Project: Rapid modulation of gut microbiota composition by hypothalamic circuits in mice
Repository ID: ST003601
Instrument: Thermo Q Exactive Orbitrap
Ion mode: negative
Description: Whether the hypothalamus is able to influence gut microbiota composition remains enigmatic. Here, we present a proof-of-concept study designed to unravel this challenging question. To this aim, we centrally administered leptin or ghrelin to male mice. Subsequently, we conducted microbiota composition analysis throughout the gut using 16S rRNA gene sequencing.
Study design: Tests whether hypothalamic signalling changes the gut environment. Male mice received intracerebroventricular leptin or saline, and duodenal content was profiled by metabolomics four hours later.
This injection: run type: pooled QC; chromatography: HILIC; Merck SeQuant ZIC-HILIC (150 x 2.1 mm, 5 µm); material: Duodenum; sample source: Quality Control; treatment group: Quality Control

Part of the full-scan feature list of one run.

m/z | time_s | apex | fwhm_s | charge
376.1440 | 205 | 8.4e4 | 13 | -
116.9084 | 205 | 8.3e4 | 26 | -
135.9750 | 205 | 7.4e4 | 26 | -
349.0025 | 205 | 7.2e4 | 30 | -
137.0002 | 205 | 6.3e4 | 62 | -
125.0005 | 205 | 5.7e4 | 46 | -
151.9999 | 205 | 5.4e4 | 95 | -
467.1920 | 208 | 7.0e5 | 17 | -
226.9968 | 208 | 4.8e5 | 17 | -
178.9782 | 208 | 3.4e5 | 191 | -
695.4678 | 208 | 3.4e5 | 30 | 1
723.4981 | 208 | 2.8e5 | 26 | 1
169.0515 | 208 | 2.4e5 | 39 | -
238.0214 | 208 | 2.2e5 | 17 | -
71.0138 | 208 | 1.6e5 | 36 | -
167.0393 | 208 | 1.4e5 | 17 | -
701.3338 | 208 | 9.8e4 | 13 | -
89.0277 | 208 | 8.8e4 | 42 | -
719.4685 | 208 | 7.3e4 | 17 | -
497.2031 | 208 | 6.3e4 | 17 | -
336.1125 | 208 | 5.5e4 | 17 | -
191.9948 | 208 | 4.9e4 | 99 | -
138.0572 | 208 | 4.5e4 | 36 | -
126.9521 | 208 | 3.9e4 | 23 | -
116.9298 | 208 | 2.9e4 | 33 | -
239.0774 | 211 | 8.5e5 | 10 | -
131.0361 | 211 | 5.3e5 | 27 | 1
164.9872 | 211 | 5.3e5 | 20 | -
263.0380 | 211 | 3.7e5 | 10 | -
144.0677 | 211 | 3.5e5 | 23 | -
182.9975 | 211 | 2.6e5 | 39 | -
116.0366 | 211 | 2.3e5 | 17 | -
276.9887 | 211 | 2.0e5 | 10 | -
170.0469 | 211 | 1.5e5 | 13 | -
697.4837 | 211 | 1.4e5 | 33 | 1
101.0254 | 211 | 1.2e5 | 13 | -
278.9856 | 211 | 1.1e5 | 10 | -
203.0568 | 211 | 8.0e4 | 20 | -
206.0501 | 211 | 7.7e4 | 30 | -
112.9908 | 211 | 7.7e4 | 17 | -
399.1659 | 211 | 7.4e4 | 27 | -
303.2328 | 211 | 7.1e4 | 43 | -
109.0419 | 211 | 6.3e4 | 33 | -
172.0988 | 211 | 5.8e4 | 26 | -
136.0528 | 211 | 5.2e4 | 89 | -
91.0138 | 211 | 4.1e4 | 85 | -
225.0884 | 211 | 3.9e4 | 17 | -
308.1536 | 214 | 5.1e5 | 20 | 1
113.0257 | 214 | 2.2e5 | 20 | -
229.0062 | 214 | 1.9e5 | 40 | -
247.0629 | 214 | 1.4e5 | 20 | -
648.3437 | 214 | 6.4e4 | 13 | -
85.0299 | 214 | 5.1e4 | 30 | -
167.0028 | 214 | 5.0e4 | 20 | -
122.0260 | 214 | 5.0e4 | 23 | -
165.0427 | 214 | 4.6e4 | 36 | -
485.2226 | 214 | 3.7e4 | 20 | -
391.2708 | 214 | 3.3e4 | 23 | -
251.0521 | 218 | 2.9e5 | 20 | -
850.3692 | 218 | 2.5e5 | 17 | 1
191.0105 | 218 | 8.1e4 | 154 | -
138.8613 | 218 | 6.7e4 | 40 | -
187.0427 | 218 | 5.6e4 | 33 | -
90.9934 | 218 | 5.3e4 | 105 | -
90.9939 | 218 | 5.1e4 | 138 | -
163.0623 | 218 | 4.8e4 | 20 | -
203.9978 | 218 | 4.8e4 | 20 | -
85.0047 | 218 | 4.5e4 | 65 | -
174.0418 | 218 | 4.4e4 | 17 | -
116.0083 | 218 | 4.4e4 | 23 | -
156.0062 | 218 | 4.3e4 | 27 | -
184.9851 | 218 | 3.8e4 | 23 | -
555.2632 | 218 | 3.7e4 | 20 | -
111.0101 | 218 | 3.6e4 | 33 | -
146.0372 | 218 | 3.6e4 | 40 | -
160.8430 | 218 | 3.5e4 | 56 | -
131.0474 | 221 | 9.2e5 | 13 | -
134.8664 | 221 | 6.5e5 | 43 | -
136.8643 | 221 | 3.2e5 | 46 | -
414.0649 | 221 | 2.5e5 | 13 | -
330.0242 | 221 | 2.4e5 | 17 | -
148.0251 | 221 | 2.3e5 | 17 | -
296.0808 | 221 | 2.2e5 | 17 | -
88.0410 | 221 | 2.0e5 | 10 | -
192.0344 | 221 | 1.4e5 | 20 | -
392.1421 | 221 | 1.1e5 | 13 | -
236.0052 | 221 | 9.4e4 | 27 | -
226.0575 | 221 | 6.8e4 | 13 | -
112.9828 | 221 | 6.5e4 | 30 | -
153.0316 | 221 | 6.5e4 | 30 | -
163.0161 | 221 | 4.3e4 | 26 | -
251.0409 | 221 | 4.1e4 | 30 | -
90.9901 | 221 | 3.1e4 | 26 | -
232.0652 | 224 | 7.6e5 | 13 | 1
254.0153 | 224 | 7.1e5 | 20 | 1
194.0426 | 224 | 5.0e5 | 10 | -
245.9842 | 224 | 4.3e5 | 17 | -
150.0362 | 224 | 3.3e5 | 16 | -
280.0784 | 224 | 2.7e5 | 13 | -
217.0834 | 224 | 1.5e5 | 13 | -
302.1357 | 224 | 1.3e5 | 20 | -
63.9925 | 224 | 1.3e5 | 17 | -
268.0306 | 224 | 1.3e5 | 17 | -
107.9950 | 224 | 1.1e5 | 17 | -
398.1307 | 224 | 1.0e5 | 16 | -
485.1660 | 224 | 1.0e5 | 17 | -
492.2263 | 224 | 8.8e4 | 23 | -
159.8879 | 224 | 7.7e4 | 13 | -
286.0412 | 224 | 7.6e4 | 17 | -
734.4623 | 224 | 7.2e4 | 13 | -
62.9853 | 224 | 6.6e4 | 17 | -
717.4731 | 224 | 5.2e4 | 40 | -
187.8616 | 224 | 5.2e4 | 17 | -
246.9411 | 224 | 4.8e4 | 17 | -
88.0045 | 224 | 4.6e4 | 46 | -
762.4971 | 224 | 4.2e4 | 16 | -
140.9873 | 224 | 3.8e4 | 40 | -
671.4660 | 228 | 4.5e5 | 40 | 1
699.4991 | 228 | 3.5e5 | 43 | 1
378.1594 | 228 | 3.1e5 | 20 | -
304.0972 | 228 | 3.0e5 | 20 | 1
367.0932 | 228 | 3.0e5 | 16 | -
228.9825 | 228 | 2.0e5 | 141 | -
333.0287 | 228 | 1.4e5 | 20 | -
444.2095 | 228 | 1.3e5 | 16 | -
335.1351 | 228 | 1.1e5 | 20 | -
176.0032 | 228 | 9.2e4 | 23 | -
403.1610 | 228 | 6.6e4 | 16 | -
181.9959 | 228 | 5.6e4 | 13 | -
163.9094 | 228 | 5.0e4 | 23 | -
121.0307 | 228 | 3.7e4 | 16 | -
212.9797 | 228 | 3.6e4 | 26 | -
182.9828 | 231 | 3.7e5 | 128 | -
142.0520 | 231 | 2.2e5 | 16 | -
283.0824 | 231 | 9.1e4 | 13 | -
291.0178 | 231 | 5.8e4 | 13 | -
803.3963 | 231 | 5.7e4 | 16 | -
186.0418 | 231 | 5.1e4 | 13 | -
115.0413 | 231 | 4.4e4 | 63 | -
393.0650 | 234 | 9.7e4 | 26 | -
166.0519 | 234 | 4.5e4 | 33 | -
158.0832 | 234 | 3.2e4 | 20 | -
362.9735 | 234 | 2.6e4 | 20 | -
514.2843 | 238 | 6.2e5 | 43 | -
397.0964 | 238 | 1.8e5 | 23 | 1
91.0159 | 238 | 4.6e4 | 40 | -
188.0108 | 238 | 4.4e4 | 33 | -
532.3011 | 238 | 3.9e4 | 13 | -
70.9484 | 238 | 3.2e4 | 33 | -
258.9915 | 241 | 3.8e5 | 26 | 1
498.2592 | 241 | 3.1e5 | 36 | -
306.1015 | 241 | 1.6e5 | 20 | -
349.1505 | 241 | 1.0e5 | 16 | -
647.3449 | 241 | 6.7e4 | 26 | -
277.5071 | 241 | 4.7e4 | 46 | -
194.9975 | 244 | 2.9e5 | 20 | -
498.3388 | 244 | 1.9e5 | 43 | -
90.9811 | 244 | 1.6e5 | 72 | -
499.3307 | 244 | 1.5e5 | 49 | -
498.3494 | 244 | 1.3e5 | 36 | -
201.0234 | 244 | 1.0e5 | 20 | -
497.9934 | 244 | 7.0e4 | 43 | -
498.3601 | 244 | 6.3e4 | 20 | -
313.0862 | 244 | 4.7e4 | 23 | -
183.0183 | 244 | 2.6e4 | 30 | -
176.0572 | 248 | 1.4e5 | 13 | -
91.9906 | 248 | 1.4e5 | 26 | -
507.2219 | 248 | 1.2e5 | 17 | -
209.0671 | 251 | 1.1e5 | 16 | -
479.1489 | 251 | 1.1e5 | 23 | -
150.9926 | 251 | 7.0e4 | 23 | -
484.2735 | 254 | 3.0e5 | 26 | 1
329.0306 | 254 | 1.7e5 | 20 | -
494.3121 | 254 | 8.8e4 | 29 | -
373.1731 | 254 | 6.8e4 | 20 | -
145.0153 | 254 | 4.2e4 | 46 | -
173.0476 | 254 | 2.4e4 | 49 | -
226.0031 | 257 | 2.3e5 | 13 | -
394.1544 | 257 | 2.1e5 | 16 | -
128.0704 | 257 | 1.6e5 | 20 | -
259.0932 | 257 | 1.4e5 | 23 | -
173.0575 | 257 | 1.0e5 | 16 | -
303.0180 | 257 | 5.6e4 | 13 | -
770.5099 | 257 | 4.6e4 | 29 | -
128.3212 | 257 | 3.9e4 | 13 | -
79.9550 | 257 | 3.3e4 | 105 | -
512.3001 | 261 | 3.9e5 | 16 | -
280.0782 | 261 | 1.0e5 | 16 | -
334.0967 | 261 | 1.0e5 | 30 | -
716.3820 | 264 | 1.6e5 | 16 | -
527.2678 | 264 | 7.8e4 | 13 | -
179.0359 | 264 | 5.7e4 | 39 | -
758.3940 | 264 | 5.2e4 | 16 | -
182.9727 | 264 | 4.2e4 | 36 | -
209.0491 | 264 | 3.7e4 | 20 | -
217.0834 | 267 | 5.1e5 | 20 | -
556.3320 | 267 | 4.1e5 | 13 | 1
218.0673 | 267 | 2.8e5 | 16 | -
528.2624 | 267 | 2.7e5 | 16 | 1
329.1028 | 267 | 2.1e5 | 23 | 1
183.0006 | 267 | 1.2e5 | 13 | -
439.1612 | 267 | 9.0e4 | 29 | -
208.0289 | 267 | 6.8e4 | 16 | -
521.2385 | 267 | 6.8e4 | 13 | -
545.2774 | 267 | 6.7e4 | 29 | -
253.0599 | 267 | 5.6e4 | 16 | -
378.1595 | 267 | 4.9e4 | 16 | -
406.1899 | 267 | 4.8e4 | 16 | -
181.0188 | 267 | 4.4e4 | 49 | -
68.9956 | 270 | 7.2e5 | 13 | -
771.5202 | 270 | 1.4e5 | 16 | 1
130.0522 | 270 | 1.2e5 | 33 | -
769.5054 | 270 | 1.0e5 | 39 | -
135.0211 | 270 | 8.5e4 | 19 | -
371.1937 | 270 | 7.1e4 | 33 | -
324.0965 | 270 | 6.2e4 | 46 | -
376.1437 | 270 | 5.6e4 | 29 | -
422.1530 | 270 | 5.6e4 | 26 | -
377.1459 | 270 | 4.9e4 | 23 | -
171.0089 | 274 | 6.7e5 | 16 | -
773.5364 | 274 | 6.5e5 | 19 | 1
225.0634 | 274 | 2.5e5 | 16 | -
173.0057 | 274 | 2.0e5 | 13 | -
282.0664 | 274 | 1.7e5 | 13 | -
330.0241 | 274 | 1.4e5 | 46 | -
270.1455 | 274 | 1.3e5 | 16 | -
359.1574 | 274 | 9.2e4 | 36 | -
186.0782 | 274 | 8.9e4 | 23 | -
351.1158 | 274 | 8.0e4 | 16 | -
203.0197 | 274 | 5.4e4 | 16 | -
228.9015 | 274 | 3.9e4 | 131 | -
775.5504 | 277 | 3.2e5 | 23 | 1
288.1199 | 277 | 2.7e5 | 16 | -
337.0387 | 277 | 2.5e5 | 33 | 1
156.0312 | 277 | 1.5e5 | 16 | -
256.9857 | 277 | 1.1e5 | 23 | -
183.0051 | 277 | 1.1e5 | 23 | -
251.0596 | 277 | 9.7e4 | 23 | -
385.2091 | 277 | 9.3e4 | 16 | -
761.5367 | 277 | 8.0e4 | 23 | 1
401.1454 | 277 | 7.6e4 | 16 | -
241.0470 | 277 | 7.0e4 | 23 | -
182.9229 | 277 | 6.1e4 | 141 | -
163.0262 | 277 | 5.3e4 | 115 | -
396.0904 | 277 | 5.1e4 | 20 | -
221.0305 | 277 | 4.3e4 | 42 | -
335.1353 | 277 | 3.9e4 | 16 | -
274.0233 | 277 | 3.7e4 | 46 | -
561.2750 | 277 | 3.3e4 | 39 | -
94.0121 | 277 | 2.8e4 | 32 | -
178.0269 | 277 | 2.7e4 | 36 | -
263.0381 | 280 | 4.0e5 | 26 | -
129.0206 | 280 | 2.9e5 | 23 | -
296.0810 | 280 | 2.7e5 | 23 | 1
533.1653 | 280 | 2.3e5 | 26 | 1
276.9886 | 280 | 2.2e5 | 23 | -
180.9822 | 280 | 2.1e5 | 19 | -
182.0467 | 280 | 1.8e5 | 46 | -
278.9856 | 280 | 1.3e5 | 20 | -
84.0096 | 280 | 8.3e4 | 46 | -
290.0815 | 280 | 8.1e4 | 13 | -
114.9910 | 280 | 7.7e4 | 49 | -
112.9909 | 280 | 7.3e4 | 33 | -
191.0025 | 280 | 4.8e4 | 23 | -
721.5034 | 280 | 4.1e4 | 16 | -
119.0362 | 283 | 7.5e5 | 39 | -
131.0361 | 283 | 7.1e5 | 29 | -
239.0774 | 283 | 4.6e5 | 29 | 1
66.0097 | 283 | 3.5e5 | 65 | -
113.0257 | 283 | 3.0e5 | 29 | -
83.0255 | 283 | 2.9e5 | 46 | -
71.0139 | 283 | 2.6e5 | 36 | -
130.9312 | 283 | 1.6e5 | 39 | -
132.0315 | 283 | 1.3e5 | 20 | -
101.0254 | 283 | 1.2e5 | 33 | -
204.0885 | 283 | 7.2e4 | 23 | -
140.0114 | 283 | 6.9e4 | 75 | -
82.9465 | 283 | 6.7e4 | 39 | -
499.2730 | 283 | 6.6e4 | 29 | -
166.0518 | 283 | 5.0e4 | 42 | -
152.9970 | 283 | 4.5e4 | 33 | -
387.1293 | 283 | 3.8e4 | 16 | -
136.8928 | 283 | 3.7e4 | 23 | -
169.0153 | 283 | 3.4e4 | 23 | -
128.9303 | 283 | 2.8e4 | 59 | -
291.0832 | 287 | 5.2e5 | 16 | 1
103.0047 | 287 | 4.5e5 | 42 | -
182.9980 | 287 | 2.9e5 | 62 | -
245.0778 | 287 | 2.0e5 | 13 | -
163.0623 | 287 | 1.8e5 | 16 | -
347.1351 | 287 | 1.5e5 | 20 | -
134.8959 | 287 | 1.4e5 | 26 | -
150.0361 | 287 | 1.3e5 | 46 | -
329.0812 | 287 | 1.1e5 | 33 | -
265.0831 | 287 | 1.1e5 | 16 | -
118.9053 | 287 | 7.5e4 | 36 | -
116.9084 | 287 | 7.3e4 | 26 | -
430.2081 | 287 | 6.4e4 | 13 | -
89.0280 | 287 | 5.8e4 | 36 | -
138.8614 | 287 | 5.0e4 | 16 | -
543.2616 | 287 | 4.4e4 | 39 | -
188.9504 | 287 | 4.3e4 | 16 | -
158.0105 | 287 | 3.6e4 | 16 | -
158.0832 | 287 | 3.6e4 | 36 | -
191.0571 | 287 | 3.3e4 | 39 | -
250.0680 | 290 | 5.6e5 | 16 | -
281.0544 | 290 | 3.2e5 | 13 | -
223.0499 | 290 | 2.7e5 | 13 | -
157.0283 | 290 | 2.2e5 | 13 | -
245.9841 | 290 | 2.0e5 | 49 | -
702.3659 | 290 | 1.8e5 | 16 | 1
167.0570 | 290 | 1.5e5 | 13 | -
507.2228 | 290 | 1.1e5 | 20 | -
236.0603 | 290 | 1.1e5 | 20 | -
308.0811 | 290 | 9.4e4 | 29 | -
100.0049 | 290 | 9.4e4 | 39 | -
417.1990 | 290 | 9.1e4 | 20 | -
112.9914 | 290 | 8.1e4 | 23 | -
145.0154 | 290 | 7.4e4 | 23 | -
205.0358 | 290 | 7.1e4 | 49 | -
73.0296 | 290 | 6.1e4 | 59 | -
138.9719 | 290 | 5.8e4 | 49 | -
325.1842 | 290 | 5.7e4 | 52 | -
125.0004 | 290 | 5.6e4 | 49 | -
205.0722 | 290 | 5.6e4 | 23 | -
140.9875 | 290 | 5.4e4 | 43 | -
152.9873 | 290 | 4.9e4 | 39 | -
88.0045 | 290 | 4.8e4 | 46 | -
268.0304 | 290 | 4.6e4 | 23 | -
63.9925 | 290 | 4.6e4 | 36 | -
136.0163 | 290 | 4.2e4 | 52 | -
163.0161 | 290 | 3.1e4 | 62 | -
570.3108 | 293 | 6.6e5 | 20 | 1
175.0257 | 293 | 5.3e5 | 46 | -
211.0288 | 293 | 3.8e5 | 36 | -
207.0516 | 293 | 3.0e5 | 20 | -
245.1142 | 293 | 2.4e5 | 16 | -
133.0155 | 293 | 2.3e5 | 26 | -
440.1694 | 293 | 2.2e5 | 13 | -
211.0021 | 293 | 2.1e5 | 20 | -
738.5091 | 293 | 1.9e5 | 20 | 1
96.0099 | 293 | 1.9e5 | 36 | -
259.0222 | 293 | 1.8e5 | 20 | -
99.0096 | 293 | 1.8e5 | 33 | -
90.9810 | 293 | 1.5e5 | 108 | -
80.9656 | 293 | 1.3e5 | 20 | -
161.0465 | 293 | 1.3e5 | 29 | -
332.1464 | 293 | 1.2e5 | 16 | -
186.0418 | 293 | 1.1e5 | 26 | -
243.9921 | 293 | 1.1e5 | 26 | -
189.0413 | 293 | 1.0e5 | 20 | -
124.0165 | 293 | 1.0e5 | 52 | -
122.9771 | 293 | 9.2e4 | 29 | -
241.0124 | 293 | 8.9e4 | 23 | -
286.0412 | 293 | 8.7e4 | 30 | -
363.1300 | 293 | 8.2e4 | 16 | -
225.0464 | 293 | 8.2e4 | 13 | -
236.0051 | 293 | 7.8e4 | 13 | -
218.0132 | 293 | 7.7e4 | 26 | -
72.9932 | 293 | 7.7e4 | 36 | -
368.1223 | 293 | 6.5e4 | 20 | -
501.2304 | 293 | 5.9e4 | 13 | -
110.9771 | 293 | 5.7e4 | 23 | -
261.0191 | 293 | 5.7e4 | 13 | -
525.2690 | 293 | 5.6e4 | 16 | -
380.1748 | 293 | 5.4e4 | 36 | -
339.2003 | 293 | 5.2e4 | 26 | -
453.1760 | 293 | 5.0e4 | 13 | -
189.0048 | 293 | 4.7e4 | 16 | -
208.9861 | 293 | 4.7e4 | 20 | -
177.0415 | 293 | 4.3e4 | 23 | -
247.0398 | 293 | 4.3e4 | 26 | -
162.0318 | 293 | 4.2e4 | 88 | -
145.0630 | 293 | 4.0e4 | 16 | -
115.0413 | 293 | 3.9e4 | 82 | -
140.0002 | 293 | 3.2e4 | 29 | -
417.1770 | 293 | 3.2e4 | 26 | -
145.9248 | 293 | 3.1e4 | 59 | -
254.0153 | 296 | 7.9e5 | 23 | 1
134.8662 | 296 | 6.4e5 | 23 | -
231.9319 | 296 | 3.8e5 | 29 | -
136.8643 | 296 | 3.1e5 | 23 | -
169.0516 | 296 | 2.8e5 | 33 | -
225.0077 | 296 | 2.5e5 | 26 | -
556.3319 | 296 | 2.3e5 | 16 | -
154.9997 | 296 | 2.1e5 | 26 | -
350.1280 | 296 | 2.0e5 | 39 | -
411.1082 | 296 | 1.8e5 | 16 | -
530.2786 | 296 | 1.7e5 | 30 | 1
201.0539 | 296 | 1.7e5 | 16 | -
255.0722 | 296 | 1.6e5 | 33 | -
467.1883 | 296 | 1.5e5 | 13 | -
160.8430 | 296 | 1.2e5 | 13 | -
142.9997 | 296 | 1.2e5 | 39 | -
183.0052 | 296 | 1.2e5 | 52 | -
166.0156 | 296 | 1.1e5 | 33 | -
162.8402 | 296 | 1.1e5 | 16 | -
153.0238 | 296 | 1.1e5 | 20 | -
265.1475 | 296 | 1.0e5 | 16 | -
392.1751 | 296 | 1.0e5 | 16 | -
